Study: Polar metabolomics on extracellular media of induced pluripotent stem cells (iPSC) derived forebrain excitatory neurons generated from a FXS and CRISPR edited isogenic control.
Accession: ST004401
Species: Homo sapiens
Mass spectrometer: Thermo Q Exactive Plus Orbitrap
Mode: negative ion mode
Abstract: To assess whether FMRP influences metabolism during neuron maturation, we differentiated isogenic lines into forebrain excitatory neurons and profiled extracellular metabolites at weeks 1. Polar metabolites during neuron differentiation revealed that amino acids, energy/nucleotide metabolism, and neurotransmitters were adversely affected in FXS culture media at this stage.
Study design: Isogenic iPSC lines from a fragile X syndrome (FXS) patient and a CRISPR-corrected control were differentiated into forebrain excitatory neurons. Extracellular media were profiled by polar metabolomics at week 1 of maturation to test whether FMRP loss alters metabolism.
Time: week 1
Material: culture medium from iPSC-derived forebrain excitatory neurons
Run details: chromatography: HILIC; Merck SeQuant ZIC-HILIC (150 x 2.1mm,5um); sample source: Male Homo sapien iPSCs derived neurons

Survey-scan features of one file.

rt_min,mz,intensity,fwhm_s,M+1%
3.89,174.030,5.4e4,10,-
3.89,103.998,5.3e4,58,-
3.89,188.046,5.1e4,10,-
3.89,134.059,4.9e4,13,-
3.89,164.034,4.9e4,16,-
3.89,290.116,4.8e4,9,-
3.89,221.068,4.6e4,4,-
3.89,280.132,4.5e4,6,-
3.89,228.052,4.2e4,19,-
3.89,173.057,4.1e4,7,-
3.89,86.939,3.9e4,6,-
3.89,232.120,3.9e4,4,-
3.89,293.127,3.9e4,4,-
3.89,225.077,3.8e4,9,-
3.89,284.127,3.8e4,28,-
3.89,240.108,3.6e4,4,-
3.89,144.044,3.6e4,6,-
3.89,291.111,3.5e4,13,-
3.89,223.083,3.0e4,4,-
3.91,94.003,2.2e5,25,-
3.91,144.066,1.6e5,29,-
3.91,135.019,1.4e5,191,-
3.91,164.065,7.2e4,51,-
3.91,214.109,6.9e4,39,-
3.91,192.077,5.7e4,16,-
3.91,245.079,4.2e4,6,-
3.91,185.154,3.9e4,10,-
3.91,124.059,3.9e4,7,-
3.94,162.959,1.4e5,77,-
3.94,259.055,5.7e4,14,-
3.94,84.044,4.1e4,10,-
3.96,296.127,5.5e4,53,-
3.96,244.120,4.7e4,51,-
3.96,233.104,3.7e4,7,-
3.96,154.025,3.5e4,6,-
3.96,103.029,3.5e4,6,-
3.96,260.115,3.2e4,10,-
3.98,224.104,1.2e5,29,-
3.98,255.089,6.4e4,26,-
3.98,141.030,6.2e4,41,-
3.98,167.045,4.3e4,16,-
4.01,119.048,6.6e4,56,-
4.01,175.025,6.3e4,49,-
4.01,76.987,5.9e4,17,-
4.01,109.003,5.4e4,23,-
4.01,175.098,5.4e4,10,-
4.01,160.087,5.3e4,23,-
4.01,184.097,4.7e4,13,-
4.01,120.032,4.3e4,13,-
4.01,121.014,4.0e4,10,-
4.01,268.132,3.2e4,4,-
4.03,92.013,5.0e4,46,-
4.03,145.059,4.5e4,7,-
4.03,151.039,4.2e4,13,-
4.03,163.025,4.0e4,6,-
4.03,192.041,3.0e4,6,-
4.06,206.046,1.1e5,82,-
4.06,126.055,6.7e4,58,-
4.06,129.045,4.9e4,7,-
4.06,158.081,4.0e4,6,-
4.06,268.925,3.2e4,19,-
4.06,223.083,3.0e4,4,-
4.08,136.990,9.4e4,20,-
4.08,100.984,7.2e4,100,-
4.08,168.049,6.7e4,101,-
4.08,186.041,6.1e4,16,-
4.08,171.030,4.9e4,25,-
4.08,151.014,4.2e4,16,-
4.08,131.090,3.5e4,9,-
4.11,231.100,6.7e4,26,-
4.11,113.023,6.6e4,41,-
4.11,188.046,5.3e4,10,-
4.11,162.041,4.7e4,39,-
4.11,179.093,4.5e4,16,-
4.11,163.014,4.5e4,6,-
4.11,128.071,4.1e4,13,-
4.11,283.095,3.8e4,19,-
4.13,163.069,5.5e4,12,-
4.15,135.067,2.5e5,75,-
4.15,200.057,2.0e5,161,-
4.15,138.030,2.0e5,66,-
4.15,108.032,1.1e5,133,-
4.15,135.038,9.0e4,64,-
4.15,194.056,6.0e4,7,-
4.15,256.084,5.2e4,22,-
4.15,190.081,4.9e4,6,-
4.15,112.003,4.4e4,9,-
4.15,260.079,3.0e4,6,-
4.18,160.062,2.2e5,174,-
4.18,189.089,7.6e4,90,-
4.18,197.057,6.2e4,65,-
4.18,206.068,6.2e4,41,-
4.18,201.041,6.1e4,48,-
4.18,188.082,5.6e4,32,-
4.18,204.052,5.0e4,12,-
4.18,188.939,4.0e4,12,-
4.18,127.014,3.9e4,14,-
4.18,297.122,2.8e4,4,-
4.20,155.035,2.0e5,61,-
4.20,158.035,1.8e5,133,-
